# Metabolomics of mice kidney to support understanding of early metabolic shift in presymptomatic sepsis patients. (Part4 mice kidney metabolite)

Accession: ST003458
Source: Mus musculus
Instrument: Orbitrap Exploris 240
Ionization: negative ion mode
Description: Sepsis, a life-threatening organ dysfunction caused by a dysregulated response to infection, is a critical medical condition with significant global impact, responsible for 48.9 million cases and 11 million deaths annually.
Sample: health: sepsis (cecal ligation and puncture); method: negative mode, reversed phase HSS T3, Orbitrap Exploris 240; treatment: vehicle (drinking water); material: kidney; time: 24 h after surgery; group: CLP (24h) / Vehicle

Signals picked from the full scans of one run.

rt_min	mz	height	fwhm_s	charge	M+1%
1.35	460.947	1.6e5	3	-	-
1.35	581.039	1.4e5	3	-	-
1.35	325.950	1.4e5	3	-	-
1.35	267.945	1.3e5	3	-	-
1.35	767.069	1.2e5	3	-	-
1.35	600.998	1.2e5	3	-	-
1.35	284.918	1.2e5	3	-	-
1.35	253.009	1.1e5	4	-	-
1.35	419.968	1.0e5	3	-	-
1.35	203.074	8.2e4	3	-	-
1.35	158.931	7.6e4	3	-	-
1.35	85.947	6.7e4	4	-	-
1.36	260.125	4.6e5	3	-	-
1.36	191.020	4.2e5	5	-	-
1.36	459.939	3.0e5	3	-	-
1.36	152.002	2.7e5	3	-	-
1.36	423.963	2.7e5	5	-	-
1.36	136.863	2.6e5	9	-	-
1.36	377.049	2.6e5	3	-	-
1.36	317.147	2.2e5	3	-	-
1.36	186.934	1.6e5	5	-	-
1.36	568.165	1.5e5	3	-	-
1.36	254.982	1.2e5	5	-	-
1.36	349.857	1.1e5	4	-	-
1.36	461.936	9.7e4	3	-	-
1.36	387.987	7.7e4	5	-	-
1.37	347.861	3.7e5	5	-	-
1.37	345.864	3.3e5	5	-	-
1.37	343.066	2.8e5	3	-	-
1.37	274.919	2.3e5	3	-	-
1.37	301.163	2.1e5	3	-	-
1.37	257.063	2.1e5	3	-	-
1.37	114.031	1.7e5	3	-	-
1.37	313.881	1.2e5	5	-	-
1.37	97.004	9.2e4	3	-	-
1.37	102.934	8.5e4	31	-	-
1.37	312.892	8.3e4	3	-	-
1.37	307.892	7.1e4	5	-	-
1.37	140.010	6.9e4	3	-	-
1.38	283.078	1.6e5	4	-	-
1.38	272.054	1.2e5	2	-	-
1.38	202.084	1.2e5	7	-	-
1.38	310.895	1.0e5	5	-	-
1.38	276.916	8.4e4	3	-	-
1.38	271.105	7.6e4	3	-	-
1.40	152.120	3.3e5	3	-	-
1.40	105.019	3.1e5	3	-	-
1.40	145.062	3.0e5	3	-	-
1.40	102.949	2.5e5	12	-	-
1.40	273.121	1.3e5	3	-	-
1.40	215.905	1.2e5	5	-	-
1.40	179.928	6.9e4	4	-	-
1.41	206.103	3.7e5	3	-	-
1.41	146.082	2.3e5	3	-	-
1.41	246.110	2.2e5	3	1	11
1.41	313.953	1.4e5	3	-	-
1.41	335.039	1.1e5	3	-	-
1.41	315.950	1.0e5	3	-	-
1.42	184.986	5.0e5	3	-	-
1.42	261.073	3.9e5	3	-	-
1.42	164.836	2.6e5	5	-	-
1.42	166.975	1.9e5	3	-	-
1.42	112.988	1.7e5	3	-	-
1.42	186.983	1.7e5	3	-	-
1.42	130.999	1.0e5	3	-	-
1.42	183.848	9.9e4	5	-	-
1.42	348.859	9.3e4	6	-	-
1.42	339.838	9.2e4	5	-	-
1.42	244.992	8.8e4	3	-	-
1.42	215.068	8.7e4	3	-	-
1.42	217.902	7.4e4	4	-	-
1.43	197.808	5.0e5	3	-	-
1.43	195.811	4.1e5	3	-	-
1.43	125.873	3.9e5	3	-	-
1.43	237.934	3.5e5	4	-	-
1.43	217.866	2.8e5	3	-	-
1.43	199.805	2.4e5	3	-	-
1.43	205.840	2.3e5	3	-	-
1.43	127.870	2.2e5	3	-	-
1.43	207.837	2.1e5	3	-	-
1.43	255.822	2.1e5	3	-	-
1.43	257.819	2.0e5	4	-	-
1.43	219.846	1.9e5	3	-	-
1.43	221.843	1.1e5	3	-	-
1.43	304.869	1.1e5	7	-	-
1.43	247.963	1.1e5	6	-	-
1.43	347.911	9.7e4	3	-	-
1.43	163.847	9.3e4	3	-	-
1.43	161.850	8.9e4	3	-	-
1.43	209.834	8.0e4	3	-	-
1.43	259.023	8.0e4	4	-	-
1.43	271.915	7.6e4	5	-	-
1.43	219.863	7.3e4	3	-	-
1.44	233.078	4.8e5	3	1	10
1.44	215.869	3.7e5	3	-	-
1.44	225.897	3.5e5	3	-	-
1.44	135.902	2.7e5	3	-	-
1.44	227.895	1.3e5	3	-	-
1.44	170.833	1.0e5	5	-	-
1.44	197.902	9.4e4	3	-	-
1.44	277.905	9.1e4	3	-	-
1.44	137.899	9.0e4	3	-	-
1.44	343.995	8.8e4	7	1	13
1.44	168.836	7.2e4	5	-	-
1.44	229.874	6.7e4	3	-	-
1.45	287.052	2.1e5	3	-	-
1.45	111.020	8.9e4	3	-	-
1.46	185.057	1.7e5	3	1	11
1.46	289.141	8.0e4	3	-	-
1.47	220.083	4.4e5	3	1	9
1.47	324.094	4.3e5	3	-	-
1.47	203.067	4.0e5	3	1	7
1.47	179.056	3.8e5	3	-	-
1.47	232.931	3.6e5	4	1	14
1.47	283.078	3.3e5	3	1	11
1.47	188.941	3.3e5	3	1	13
1.47	259.986	3.0e5	3	1	10
1.47	142.051	2.9e5	3	-	-
1.47	103.004	2.9e5	3	-	-
1.47	328.036	2.8e5	3	-	-
1.47	406.112	2.4e5	3	-	-
1.47	119.035	2.3e5	4	-	-
1.47	229.937	1.9e5	3	-	-
1.47	266.088	1.7e5	3	-	-
1.47	157.931	1.7e5	3	-	-
1.47	185.947	1.7e5	3	-	-
1.47	417.917	1.6e5	3	1	21
1.47	143.952	1.5e5	3	-	-
1.47	374.042	1.5e5	3	-	-
1.47	274.105	1.4e5	3	-	-
1.47	329.045	1.2e5	3	-	-
1.47	300.990	1.2e5	3	-	-
1.47	384.072	1.2e5	3	-	-
1.47	186.934	9.6e4	4	-	-
1.47	116.072	9.5e4	3	-	-
1.47	249.958	9.0e4	3	-	-
1.47	214.989	9.0e4	3	-	-
1.47	189.940	7.9e4	3	-	-
1.47	141.936	7.3e4	3	-	-
1.47	267.994	7.2e4	3	-	-
1.49	370.047	1.8e5	3	-	-
1.49	260.089	9.6e4	3	-	-
1.49	388.057	8.4e4	3	-	-
1.50	237.062	9.9e4	3	-	-
1.51	183.848	2.0e5	3	-	-
1.51	125.873	1.8e5	2	-	-
1.51	187.019	1.6e5	3	-	-
1.51	159.869	1.4e5	3	-	-
1.51	185.845	1.3e5	4	-	-
1.51	131.035	1.1e5	3	-	-
1.51	263.038	1.1e5	5	-	-
1.51	219.009	7.0e4	3	-	-
1.52	247.963	3.2e5	3	-	-
1.52	296.917	3.1e5	3	-	-
1.52	178.880	2.9e5	3	-	-
1.52	110.958	1.5e5	3	-	-
1.52	277.904	1.4e5	3	-	-
1.52	180.879	1.2e5	3	-	-
1.52	260.940	1.2e5	3	-	-
1.52	298.914	1.1e5	3	-	-
1.52	308.971	7.9e4	4	-	-
1.52	183.879	7.9e4	3	-	-
1.52	271.915	7.3e4	3	-	-
1.52	380.924	6.9e4	3	-	-
1.53	205.840	2.8e5	4	-	-
1.53	207.837	2.7e5	4	-	-
1.53	197.808	2.6e5	5	-	-
1.53	195.811	2.2e5	4	-	-
1.53	271.105	2.1e5	3	-	-
1.53	344.947	2.0e5	5	-	-
1.53	346.944	1.2e5	3	-	-
1.53	199.805	1.2e5	5	-	-
1.53	161.850	1.0e5	5	-	-
1.53	148.879	1.0e5	5	-	-
1.53	238.875	9.7e4	4	-	-
1.53	220.814	9.0e4	2	-	-
1.53	218.817	8.7e4	3	-	-
1.53	209.834	8.4e4	4	-	-
1.53	255.822	8.4e4	5	-	-
1.53	230.843	8.1e4	2	-	-
1.53	221.842	7.7e4	5	-	-
1.53	229.874	7.5e4	4	-	-
1.53	180.974	6.9e4	4	-	-
1.54	217.866	4.1e5	3	-	-
1.54	100.934	4.0e5	3	-	-
1.54	127.870	3.9e5	3	-	-
1.54	129.936	3.1e5	3	-	-
1.54	116.929	3.0e5	26	-	-
1.54	269.055	2.1e5	2	-	-
1.54	347.071	2.1e5	2	-	-
1.54	137.899	2.1e5	3	-	-
1.54	197.902	2.1e5	4	-	-
1.54	219.845	1.4e5	5	-	-
1.54	163.941	1.3e5	4	-	-
1.54	302.055	1.3e5	3	-	-
1.54	163.847	1.2e5	4	-	-
1.54	173.926	1.2e5	3	-	-
1.54	101.941	1.1e5	5	-	-
1.54	119.908	1.0e5	3	-	-
1.54	144.923	9.9e4	3	-	-
1.54	85.947	9.1e4	3	-	-
1.54	199.899	6.7e4	4	-	-
1.55	216.099	4.8e5	2	-	-
1.55	198.936	4.3e5	55	-	-
1.55	160.062	4.3e5	3	-	-
1.55	159.078	3.6e5	2	-	-
1.55	233.078	2.6e5	3	-	-
1.55	203.067	2.3e5	2	-	-
1.55	233.042	2.2e5	3	-	-
1.55	336.091	2.2e5	3	-	-
1.55	111.009	1.8e5	2	-	-
1.55	132.013	1.8e5	2	-	-
1.55	272.027	1.8e5	3	-	-
1.55	222.098	1.7e5	3	-	-
1.55	258.075	1.5e5	3	-	-
1.55	303.131	1.5e5	3	-	-
1.55	219.099	1.5e5	4	-	-
1.55	590.194	1.3e5	3	1	29
1.55	274.985	1.1e5	3	-	-
1.55	337.039	1.0e5	3	-	-
1.55	205.035	8.9e4	3	-	-
1.55	229.987	7.8e4	4	-	-
1.55	240.018	7.6e4	2	-	-
1.55	141.936	6.9e4	5	-	-
1.55	154.947	6.9e4	51	-	-
1.55	314.044	6.8e4	2	-	-
1.57	191.020	4.6e5	3	1	5
1.57	274.105	4.5e5	3	-	-
1.57	129.019	4.0e5	3	-	-
1.57	287.002	3.9e5	3	-	-
1.57	162.982	3.3e5	4	-	-
1.57	142.999	2.9e5	3	-	-
1.57	261.073	2.8e5	4	-	-
1.57	208.986	2.7e5	2	-	-
1.57	229.048	2.3e5	2	-	-
1.57	377.049	1.6e5	2	-	-
1.57	128.035	1.3e5	3	-	-
1.57	322.115	9.7e4	2	-	-
1.57	210.983	9.5e4	3	-	-
1.57	250.003	9.3e4	2	-	-
1.57	85.030	8.8e4	4	-	-
1.58	103.004	3.9e5	3	-	-
1.58	315.885	2.9e5	2	-	-
1.58	102.949	2.9e5	48	-	-
1.58	254.015	2.6e5	3	-	-
1.58	355.009	2.1e5	3	-	-
1.58	317.882	1.6e5	2	-	-
1.58	295.031	8.1e4	3	-	-
1.58	325.913	7.4e4	3	-	-
1.58	279.908	7.0e4	3	-	-
1.59	253.131	3.3e5	3	1	12
1.59	457.114	1.9e5	3	-	-
1.59	358.045	1.5e5	3	-	-
1.59	404.081	1.2e5	3	-	-
1.59	223.040	9.5e4	3	-	-
1.59	326.065	9.2e4	3	-	-
1.60	71.014	1.8e5	5	-	-
1.60	424.110	1.4e5	3	-	-
1.60	222.910	1.1e5	4	-	-
1.60	232.939	8.0e4	4	-	-
1.61	331.948	4.1e5	3	-	-
1.61	215.937	1.5e5	4	-	-
1.61	227.937	1.1e5	3	-	-
1.61	159.011	7.8e4	4	-	-
1.62	221.902	3.1e5	4	1	3
1.62	119.035	2.2e5	4	-	-
1.62	257.879	2.0e5	4	-	-
1.62	387.114	1.9e5	4	1	17
1.62	341.109	1.3e5	4	-	-
1.62	259.876	1.3e5	4	-	-
1.62	177.913	9.3e4	5	-	-
1.62	390.870	7.3e4	4	-	-
1.63	275.089	4.3e5	3	1	11
1.63	207.051	3.1e5	3	-	-
1.63	331.916	1.2e5	4	-	-
1.63	377.086	9.1e4	3	-	-
1.63	333.913	7.9e4	2	-	-
1.63	455.102	7.2e4	3	-	-
1.66	339.838	7.3e4	8	-	-
1.66	257.914	6.9e4	11	-	-
1.67	287.008	4.8e5	4	1	7
1.68	287.926	1.9e5	4	-	-
1.68	196.029	1.7e5	4	-	-
1.68	317.937	1.6e5	4	-	-
1.68	289.923	1.2e5	4	-	-
1.68	319.934	9.8e4	4	-	-
1.68	251.949	9.5e4	4	-	-
1.69	257.819	1.4e5	11	-	-
1.72	227.894	4.0e5	11	-	-
1.72	197.902	3.0e5	11	-	-
1.72	197.808	2.0e5	11	-	-
1.72	187.874	1.4e5	9	-	-
1.72	255.822	1.3e5	11	-	-
1.72	270.911	1.2e5	4	-	-
1.72	199.899	1.1e5	11	-	-
1.72	199.805	9.5e4	11	-	-
1.72	189.870	8.9e4	10	-	-
1.72	228.846	7.4e4	10	-	-
1.72	283.856	7.0e4	8	-	-
1.72	123.878	6.8e4	10	-	-
1.73	100.934	5.4e5	4	-	-
1.73	205.840	5.0e5	10	1	2
1.73	129.936	3.0e5	4	-	-
1.73	163.847	2.2e5	10	-	-
1.73	161.850	2.1e5	11	-	-
1.73	209.834	1.6e5	11	-	-
1.73	195.811	1.6e5	11	-	-
1.73	144.923	1.2e5	5	-	-
1.73	129.867	1.2e5	10	-	-
1.73	173.926	1.0e5	5	-	-
1.73	238.875	9.3e4	11	-	-
1.73	85.947	9.1e4	4	-	-
1.73	265.890	8.3e4	8	-	-
1.73	293.885	8.3e4	9	-	-
1.73	119.908	7.8e4	4	-	-
1.73	272.908	7.6e4	3	-	-
1.73	303.131	7.4e4	4	-	-
1.73	101.934	7.0e4	4	-	-
1.74	221.842	1.4e5	11	-	-
1.74	145.014	8.6e4	7	-	-
1.75	219.845	2.1e5	11	-	-
1.75	153.913	9.6e4	11	-	-
1.75	511.792	7.7e4	11	1	30
1.75	101.024	7.1e4	6	-	-
1.77	132.868	3.9e5	5	-	-
1.77	201.136	2.6e5	3	1	8
1.77	229.874	1.6e5	11	-	-
1.77	136.863	1.2e5	5	-	-
1.77	134.988	8.4e4	27	-	-
1.77	180.973	8.4e4	13	-	-
1.77	307.856	7.9e4	11	-	-
1.77	239.903	7.8e4	11	-	-
1.78	134.865	3.2e5	5	-	-
1.78	155.874	2.1e5	5	-	-
1.78	157.872	1.6e5	5	-	-
1.78	136.910	7.2e4	25	-	-
1.78	187.861	7.0e4	9	-	-
1.79	230.115	3.6e5	3	1	11
1.80	175.025	1.6e5	3	-	-
1.82	251.115	1.3e5	3	-	-
1.83	449.147	4.9e5	2	-	-
1.83	262.002	4.5e5	3	1	9
1.83	270.010	4.1e5	3	1	9
1.83	419.933	4.1e5	4	1	21
1.83	400.055	3.5e5	3	1	19
1.83	446.061	2.7e5	4	1	18
1.83	251.973	2.6e5	3	-	-
1.83	330.072	2.3e5	3	-	-
1.83	349.119	2.0e5	3	-	-
1.83	316.036	1.5e5	3	-	-
1.83	373.927	1.4e5	4	-	-
1.83	517.134	1.4e5	3	-	-
1.83	286.062	1.3e5	3	-	-
1.83	303.005	1.3e5	3	-	-
1.83	241.945	1.2e5	3	-	-
1.83	278.049	1.1e5	3	-	-
1.83	653.939	1.1e5	3	1	42
1.83	491.007	1.1e5	3	-	-
1.83	242.015	1.0e5	3	-	-
1.83	253.970	9.2e4	3	-	-
1.83	335.076	8.8e4	3	-	-
1.83	324.036	8.8e4	3	-	-
1.83	198.994	8.8e4	3	-	-
1.83	232.041	8.6e4	3	-	-
1.83	345.045	7.6e4	3	-	-
1.83	89.941	7.5e4	3	-	-
1.83	243.941	7.3e4	3	-	-
1.83	226.996	7.1e4	4	-	-
1.84	103.920	1.0e5	4	-	-
1.84	349.058	7.6e4	3	-	-
1.84	205.968	7.5e4	3	-	-
1.84	208.972	7.3e4	3	-	-
1.86	250.965	2.3e5	4	-	-
1.86	276.139	1.9e5	3	-	-
1.86	240.937	1.7e5	5	-	-
1.86	242.934	1.1e5	5	-	-
1.86	143.935	1.1e5	17	-	-
1.86	318.953	9.3e4	5	-	-
1.86	582.866	8.7e4	5	1	35
1.86	252.962	7.8e4	4	-	-
1.86	307.000	6.7e4	4	-	-
1.87	328.982	2.0e5	5	-	-
1.87	374.987	8.0e4	5	-	-
1.87	276.913	7.0e4	5	-	-
1.87	158.908	6.8e4	7	-	-
1.89	207.931	5.2e5	14	-	-
1.89	356.099	3.1e5	3	-	-
1.89	129.936	2.6e5	4	-	-
1.89	101.941	1.6e5	17	-	-
1.89	303.913	7.3e4	5	-	-
1.89	248.904	7.0e4	13	-	-
1.90	304.869	2.2e5	27	1	17
1.90	163.941	1.4e5	14	-	-
1.90	179.936	1.2e5	14	-	-
1.90	465.787	8.0e4	13	1	29
1.90	102.934	7.4e4	14	-	-
1.90	286.026	6.9e4	3	-	-
1.91	337.997	4.0e5	3	1	12
1.91	348.026	3.7e5	3	1	14
1.91	173.093	2.3e5	3	-	-
